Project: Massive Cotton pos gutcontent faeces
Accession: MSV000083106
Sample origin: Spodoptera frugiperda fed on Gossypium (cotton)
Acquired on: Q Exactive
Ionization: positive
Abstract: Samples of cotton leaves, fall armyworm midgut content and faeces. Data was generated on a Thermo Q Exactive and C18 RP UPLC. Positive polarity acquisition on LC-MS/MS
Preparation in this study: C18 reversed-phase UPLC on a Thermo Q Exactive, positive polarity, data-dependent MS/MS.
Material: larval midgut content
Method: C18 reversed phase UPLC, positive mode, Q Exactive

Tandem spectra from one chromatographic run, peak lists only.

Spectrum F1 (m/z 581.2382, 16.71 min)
**abundant, above 40% of base peak** 535.2617 537.2772 549.2502
**less abundant, 10-40%** 462.2340 463.2402 564.2358
**low abundance, below 10%** 461.2316 476.2207 491.2077 563.2272

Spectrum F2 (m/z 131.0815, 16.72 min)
**abundant, above 40% of base peak** 88.0048
**less abundant, 10-40%** 78.9996 115.9643
**low abundance, below 10%** 82.0536 97.0099 111.0203 116.9724

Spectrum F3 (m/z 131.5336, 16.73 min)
**abundant, above 40% of base peak** 88.0048
**less abundant, 10-40%** 78.9994 97.0097 115.9642
**low abundance, below 10%** 81.1126 100.9333 111.0204 116.9719

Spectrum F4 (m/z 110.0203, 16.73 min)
**abundant, above 40% of base peak** 77.9994 87.0046
**low abundance, below 10%** 68.9941

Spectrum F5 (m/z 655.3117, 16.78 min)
**abundant, above 40% of base peak** 550.2577 552.2731 591.2605 623.2864 655.3142
**less abundant, 10-40%** 465.2291 479.2439 491.2441 531.2389 563.2653

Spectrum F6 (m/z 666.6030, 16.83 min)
**abundant, above 40% of base peak** 153.0034 171.0139
**less abundant, 10-40%** 137.0085 155.0191 391.3057 643.5873
**low abundance, below 10%** 121.0139 194.0302 389.2892 414.3211

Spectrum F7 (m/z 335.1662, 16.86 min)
**abundant, above 40% of base peak** 335.1671
**less abundant, 10-40%** 331.1355 333.1515
**low abundance, below 10%** 149.0234 237.0576 255.0680 281.0990 283.1146 285.1308 329.1194

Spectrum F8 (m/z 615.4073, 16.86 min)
**abundant, above 40% of base peak** 335.1667
**less abundant, 10-40%** 333.1507 615.4037
**low abundance, below 10%** 60.0451 71.0862 83.0860 217.2727 376.1936 523.3411 555.2603

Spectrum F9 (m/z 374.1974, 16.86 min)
**abundant, above 40% of base peak** 333.1714
**less abundant, 10-40%** 331.1556 333.1504
**low abundance, below 10%** 108.9805 217.2601 253.0721 329.1398 331.1356 351.1613 374.1987

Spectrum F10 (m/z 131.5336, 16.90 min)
**abundant, above 40% of base peak** 88.0048
**less abundant, 10-40%** 78.9995 97.0101 111.0207 115.9644
**low abundance, below 10%** 116.9722

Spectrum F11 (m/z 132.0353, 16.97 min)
**abundant, above 40% of base peak** 88.0048 89.0025
**less abundant, 10-40%** 78.9996 79.9973 97.0101 98.0077 111.0207 115.9644 117.9598
**low abundance, below 10%** 112.0184

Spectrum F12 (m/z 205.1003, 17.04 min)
**abundant, above 40% of base peak** 113.9640 205.1002
**less abundant, 10-40%** 154.9905
**low abundance, below 10%** 85.0765 87.0445 131.9743 139.9766 162.9926 182.0237 187.0899

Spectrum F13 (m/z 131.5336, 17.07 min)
**abundant, above 40% of base peak** 88.0048
**less abundant, 10-40%** 78.9996 97.0101 115.9644
**low abundance, below 10%** 111.0205 116.9721

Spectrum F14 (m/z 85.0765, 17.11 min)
**abundant, above 40% of base peak** 85.0766
**less abundant, 10-40%** 58.0659 68.0501
**low abundance, below 10%** 78.0853

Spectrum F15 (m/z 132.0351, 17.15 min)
**abundant, above 40% of base peak** 88.0048 89.0025
**less abundant, 10-40%** 78.9996 79.9972 97.0100 98.0076 111.0207 112.0182 115.9644
**low abundance, below 10%** 116.9722

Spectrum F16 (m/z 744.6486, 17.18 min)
**abundant, above 40% of base peak** 165.0910 316.2846
**less abundant, 10-40%** 60.0451 184.0734 280.2642 298.2749 603.5356
**low abundance, below 10%** 95.0860 428.3650 429.3691

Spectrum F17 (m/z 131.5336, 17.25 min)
**abundant, above 40% of base peak** 88.0048
**less abundant, 10-40%** 78.9995 97.0101 115.9647
**low abundance, below 10%** 99.0106 116.9725

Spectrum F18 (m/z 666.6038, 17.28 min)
**abundant, above 40% of base peak** 153.0035 171.0139
**less abundant, 10-40%** 137.0085 155.0189 391.3054 643.5869
**low abundance, below 10%** 121.0138 178.0350 194.0299 414.3201

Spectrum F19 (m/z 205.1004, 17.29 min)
**abundant, above 40% of base peak** 113.9640 205.1002
**less abundant, 10-40%** 131.9744 154.9900
**low abundance, below 10%** 50.9285 53.0588 139.9767 163.0980 164.0936 164.1013

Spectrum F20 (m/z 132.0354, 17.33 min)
**abundant, above 40% of base peak** 88.0048 89.0025
**less abundant, 10-40%** 78.9996 97.0100 98.0077 111.0206 112.0183 115.9646
**low abundance, below 10%** 79.9971 116.9720

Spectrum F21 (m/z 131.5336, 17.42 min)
**abundant, above 40% of base peak** 88.0048
**less abundant, 10-40%** 78.9995 111.0205 115.9643
**low abundance, below 10%** 90.9117 93.0026 97.0101 116.8393 116.9723

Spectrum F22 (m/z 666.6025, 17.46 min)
**abundant, above 40% of base peak** 153.0034 171.0139
**less abundant, 10-40%** 137.0085 155.0191 391.3058 643.5874
**low abundance, below 10%** 121.0139 194.0302 414.3220 625.5779

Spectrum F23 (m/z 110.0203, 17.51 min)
**abundant, above 40% of base peak** 77.9994 87.0046
**low abundance, below 10%** 68.0499 68.9942 69.0453 72.9377

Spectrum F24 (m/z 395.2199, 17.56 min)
**abundant, above 40% of base peak** 173.0109 189.0057 313.1670 331.1776 349.1883 354.1929
**less abundant, 10-40%** 158.9952 170.9952 174.9900 185.0108

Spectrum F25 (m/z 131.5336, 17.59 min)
**abundant, above 40% of base peak** 88.0048
**less abundant, 10-40%** 78.9995 97.0102 115.9644
**low abundance, below 10%** 50.0474 84.9409 111.0211 114.0990

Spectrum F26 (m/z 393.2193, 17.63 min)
**abundant, above 40% of base peak** 329.1771
**less abundant, 10-40%** 307.1360 309.1506 311.1666 347.1877 352.1938
**low abundance, below 10%** 71.0864 311.3815 327.1617 350.1775

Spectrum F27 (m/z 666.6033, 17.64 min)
**abundant, above 40% of base peak** 153.0034 171.0139
**less abundant, 10-40%** 137.0085 155.0191 391.3056 643.5876
**low abundance, below 10%** 121.0138 178.0351 194.0300 414.3217

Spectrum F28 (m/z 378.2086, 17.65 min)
**abundant, above 40% of base peak** 335.1665 337.1821 355.1927
**less abundant, 10-40%** 333.1508 378.2084
**low abundance, below 10%** 237.0568 257.0828 353.1766 376.1920

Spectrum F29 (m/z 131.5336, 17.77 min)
**abundant, above 40% of base peak** 88.0048
**less abundant, 10-40%** 78.9996 115.9644
**low abundance, below 10%** 52.0476 97.0101 111.0205 116.9722

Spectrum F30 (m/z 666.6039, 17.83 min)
**abundant, above 40% of base peak** 153.0036 171.0140
**less abundant, 10-40%** 137.0086 155.0192 391.3060 643.5878
**low abundance, below 10%** 121.0138 178.0351 194.0302 414.3230
